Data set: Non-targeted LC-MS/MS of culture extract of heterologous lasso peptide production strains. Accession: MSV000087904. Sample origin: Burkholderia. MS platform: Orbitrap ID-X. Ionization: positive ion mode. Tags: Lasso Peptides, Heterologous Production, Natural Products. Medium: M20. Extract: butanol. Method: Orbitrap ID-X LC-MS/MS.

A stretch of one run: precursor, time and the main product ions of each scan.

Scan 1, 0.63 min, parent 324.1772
strong (>30%): 163.110 164.113
medium (5-30%): 68.050 84.045 85.029 85.049 102.056 115.040 116.044 144.067 145.071 145.099 146.102 162.078 163.082 188.114 206.124
weak (<5%): 60.045 69.053 82.066 97.029 98.061 103.060 109.077 110.061 110.080 111.064 126.056 127.059 146.082 173.093 187.111 205.121

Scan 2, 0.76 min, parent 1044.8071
strong (>30%): 122.925 226.953 264.857 316.871 332.845 348.819 400.834 468.819 536.808 552.783 604.797 620.771
medium (5-30%): 158.965 196.869 212.843 228.958 242.925 248.884 258.899 280.832 362.929 384.860 416.809 430.917 432.922 452.849 484.792 500.910 520.834 566.892 588.818 656.810 672.780 688.759 724.806 756.741

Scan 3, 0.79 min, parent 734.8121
strong (>30%): 112.898 114.896
medium (5-30%): 96.924 112.888 114.885 254.822 256.820
weak (<5%): 98.921 116.893 122.927 222.871 232.902 238.848 246.790 260.849 264.851 276.826 288.777 304.751 318.810 320.725 334.784 336.783 414.727

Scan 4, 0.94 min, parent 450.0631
strong (>30%): 130.051 194.978 205.995 252.001 294.012 324.023
medium (5-30%): 84.045 176.968 181.994 182.979 224.006 228.000 236.005 248.006 250.019 260.006 266.016 278.015 296.027 306.013 342.032
weak (<5%): 82.118 82.948 154.983 166.983 212.990 232.012 249.019 270.012 352.333 364.166

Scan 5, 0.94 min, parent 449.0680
strong (>30%): 246.024 292.030
medium (5-30%): 84.044 180.997 182.069 208.976 274.019 274.053 320.015 338.035
weak (<5%): 205.888 276.144 291.034

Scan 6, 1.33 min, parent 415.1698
strong (>30%): 179.081 194.104 205.097 325.141 415.174
medium (5-30%): 65.987 138.067 153.100 165.101 179.117 193.096 195.112 207.113 209.127 219.113 221.129 223.107 235.108 240.866 267.043 281.114 284.139 295.129 325.875

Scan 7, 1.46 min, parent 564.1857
strong (>30%): 174.039 320.098
medium (5-30%): 267.078 313.073 314.076
weak (<5%): 79.108 85.110 126.064 170.866 179.799

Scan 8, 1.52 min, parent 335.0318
strong (>30%): 163.062 236.000 275.995 294.030
medium (5-30%): 114.092 185.165 221.985 233.012 252.019 335.033
weak (<5%): 72.081

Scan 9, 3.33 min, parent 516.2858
strong (>30%): 132.085
medium (5-30%): 84.081 226.121 227.106 273.167 401.228
weak (<5%): 75.960 165.979 245.169 413.157

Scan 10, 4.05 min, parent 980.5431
strong (>30%): 753.415
medium (5-30%): 183.150 200.139 308.198 325.187 391.236 409.245 537.305 620.342 636.369 638.352 735.401 753.567 764.432 865.481 980.538
weak (<5%): 98.060 116.070 126.055 126.091 195.111 211.145 212.103 218.815 228.136 230.115 294.182 312.192 426.274 519.293 523.289 541.307 656.361 732.206 847.471

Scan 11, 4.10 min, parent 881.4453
strong (>30%): 278.152 560.278 599.321 698.391
medium (5-30%): 120.068 125.087 134.912 138.003 165.008 166.054 231.794 268.166 296.162 367.237 377.217 391.236 395.233 419.233 463.226 496.278 542.267 617.333 721.789
weak (<5%): 91.984

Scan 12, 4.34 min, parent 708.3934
strong (>30%): 183.154 211.149 242.120 293.169 347.181 355.207 383.203
medium (5-30%): 86.098 116.073 152.085 176.086 206.097 224.109 265.173 274.163 289.174 293.129 317.169 319.185 326.216 329.168 337.196 365.192 383.143 439.303 593.347
weak (<5%): 220.150 242.090 247.160 263.155 270.113 301.174 324.235 338.183 575.333 618.378

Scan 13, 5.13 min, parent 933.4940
strong (>30%): 199.108 227.103 340.187 455.214 721.340
medium (5-30%): 120.081 185.165 235.108 267.134 489.199 552.341 574.287 602.282 703.329 814.433 933.493
weak (<5%): 197.128 213.161 227.077 229.118 249.124 263.103 312.191 326.172 340.152 358.161 364.153 376.187 409.207 437.203 439.253 477.237 495.243 667.364 786.442 820.429

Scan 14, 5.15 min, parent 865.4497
strong (>30%): 278.150 296.161 391.234 544.280 599.318 698.385
medium (5-30%): 126.054 171.113 173.129 181.097 183.149 211.143 245.113 252.134 268.166 280.165 323.210 349.222 367.233 377.219 395.230 419.230 447.228 526.269 617.329 657.368 670.385
weak (<5%): 195.113 199.108 201.123 213.159 252.171 312.229 409.245 589.331 854.414

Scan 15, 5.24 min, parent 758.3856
strong (>30%): 675.314 758.387
medium (5-30%): 465.177 532.254 578.261 615.331 661.336
weak (<5%): 502.265

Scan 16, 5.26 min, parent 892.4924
strong (>30%): 124.113 230.116 271.183 299.179 337.227 594.331 663.393 892.502
medium (5-30%): 155.083 174.129 183.150 240.170 252.137 268.166 365.223 453.255 538.346 566.338 577.302 635.394 821.424 875.474
weak (<5%): 235.953 296.247 356.202 425.265 604.813 616.304

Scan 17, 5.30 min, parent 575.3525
strong (>30%): 169.133 170.136 197.128 198.131 218.136 378.229 379.232 475.281 476.283
medium (5-30%): 73.084 98.060 99.063 120.080 121.084 126.054 127.058 171.139 199.133 200.136 217.133 219.139 220.141 245.128 246.131 247.134 248.136 279.171 280.173 281.175 282.178 362.198 363.199 377.225 444.260 474.279 575.352

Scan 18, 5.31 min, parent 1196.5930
strong (>30%): 626.263
medium (5-30%): 467.173 580.258 582.200 594.326 625.264 1038.507 1196.590
weak (<5%): 402.149 481.188 497.186 512.193 581.268 608.252 1109.539

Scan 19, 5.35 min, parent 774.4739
strong (>30%): 661.391 774.474
medium (5-30%): 502.302 504.281 548.307 615.386 617.365 730.443
weak (<5%): 150.097 235.999 447.259 449.240 530.294 560.345 571.361 661.273

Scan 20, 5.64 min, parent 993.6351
strong (>30%): 781.485
medium (5-30%): 199.107 205.036 294.183 296.163 381.251 409.247 425.279 494.337 508.321 522.329 621.394 635.416 732.165 734.487 763.893 822.776 847.571 993.642
weak (<5%): 192.883 250.170 250.719 370.700

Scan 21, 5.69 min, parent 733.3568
strong (>30%): 136.078 217.138 245.133
medium (5-30%): 116.072 127.088 130.066 159.095 187.088 263.142 272.180 273.185 286.161 287.165 360.198 374.179 380.205 459.282 471.231 486.833 590.301 592.551 670.217 703.213

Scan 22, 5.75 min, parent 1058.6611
strong (>30%): 226.119 325.188 438.274 747.479 1058.663
medium (5-30%): 169.133 197.127 207.156 211.145 237.902 310.218 343.158 349.260 397.738 498.359 521.318 530.310 634.397 749.464 829.018 943.598

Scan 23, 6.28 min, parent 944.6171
strong (>30%): 211.145 308.198 407.267 520.351 633.436 829.557 944.620
medium (5-30%): 126.055 169.134 183.150 187.184 195.112 197.129 310.215 325.227 343.209 379.273 393.287 421.284 425.277 492.355 605.441
weak (<5%): 104.132 106.112 107.889 183.000

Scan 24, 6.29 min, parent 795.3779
strong (>30%): 325.227
medium (5-30%): 86.096 91.054 233.165

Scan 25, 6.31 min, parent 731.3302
strong (>30%): 159.094 341.167
medium (5-30%): 130.066 155.084 214.100 244.111 245.097 345.177 354.198 391.185 499.253 527.250
weak (<5%): 127.088 152.126 373.172 374.159 398.188 422.203 680.305

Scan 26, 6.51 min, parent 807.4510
strong (>30%): 210.149 293.187 311.199 424.285
medium (5-30%): 97.999 114.055 169.097 302.175 378.204 394.236 569.334 670.382 688.388

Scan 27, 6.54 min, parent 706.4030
strong (>30%): 210.154 311.205 424.292
medium (5-30%): 86.062 86.098 120.068 136.079 169.101 249.166 277.162 282.189 293.194 311.160 378.213 587.360
weak (<5%): 86.055 123.094 125.099 130.053 151.090 208.138 210.129 226.150 283.136 311.140 311.250 396.224 406.281 424.221

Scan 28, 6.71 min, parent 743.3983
strong (>30%): 473.285
medium (5-30%): 92.991 120.082 217.137 245.133 342.188 360.198 376.231 423.943 531.317 574.107

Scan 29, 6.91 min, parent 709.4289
strong (>30%): 152.146 229.159 299.218 327.213 383.237
medium (5-30%): 155.083 202.163 286.182 481.287 612.385
weak (<5%): 180.141 337.226 345.383

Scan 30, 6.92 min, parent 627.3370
strong (>30%): 351.189 464.273 627.336
medium (5-30%): 250.141 251.101 332.195 333.178 364.184 418.269 446.262 527.245
weak (<5%): 268.151 307.198 402.271

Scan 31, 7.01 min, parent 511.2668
strong (>30%): 273.135 301.130
medium (5-30%): 70.065 183.149 206.056 398.184
weak (<5%): 107.896 211.145

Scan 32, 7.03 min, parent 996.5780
strong (>30%): 473.278
medium (5-30%): 120.081 199.108 217.134 227.103 245.129 279.173 326.172 360.191 376.225 425.242 572.355
weak (<5%): 98.060 157.181 298.180 342.182 967.352

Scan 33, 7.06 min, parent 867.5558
strong (>30%): 225.162 324.231 453.275 566.360
medium (5-30%): 94.036 103.988 115.848 121.132 245.835 281.302 312.330 318.817 427.334 473.279 583.050 645.669 679.447
weak (<5%): 96.948

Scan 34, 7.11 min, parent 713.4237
strong (>30%): 473.288
medium (5-30%): 120.083 217.139 245.134 279.178 342.190 360.200 376.233
weak (<5%): 98.062 126.057 167.121 271.954 481.685 599.632 637.349

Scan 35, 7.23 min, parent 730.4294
strong (>30%): 141.104 159.094 272.181 300.177 486.259
medium (5-30%): 86.098 130.067 132.082 170.061 187.090 200.145 255.154 373.172 414.246 431.274 441.238 589.530 599.344
weak (<5%): 150.078 154.814 168.081 196.183 214.101 310.908 356.143 357.198 512.220 519.545

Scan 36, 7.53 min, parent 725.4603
strong (>30%): 473.285
medium (5-30%): 98.061 120.083 126.129 217.137 225.200 245.133 253.195 279.174 360.198 376.231
weak (<5%): 103.989 126.056 190.992 375.656 677.647

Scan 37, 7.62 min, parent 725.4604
strong (>30%): 473.285
medium (5-30%): 98.061 120.083 126.130 217.137 225.200 245.133 253.195 279.176 342.187 360.198 376.230
weak (<5%): 105.972 126.057 129.043 168.984 182.165 195.114 455.276 607.988

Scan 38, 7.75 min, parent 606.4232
strong (>30%): 116.071 154.160 168.176 169.135 197.130 267.246 295.241 312.195
medium (5-30%): 295.272 392.296 491.363
weak (<5%): 83.108 84.984 186.900 312.228 477.145

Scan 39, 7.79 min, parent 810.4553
strong (>30%): 473.275
medium (5-30%): 120.080 211.123 217.134 245.129 279.170 310.191 338.185 376.222
weak (<5%): 98.059 169.075 341.824 354.250 360.192 603.507

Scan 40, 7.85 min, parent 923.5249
strong (>30%): 473.278
medium (5-30%): 120.080 279.172 306.184 346.018 369.701
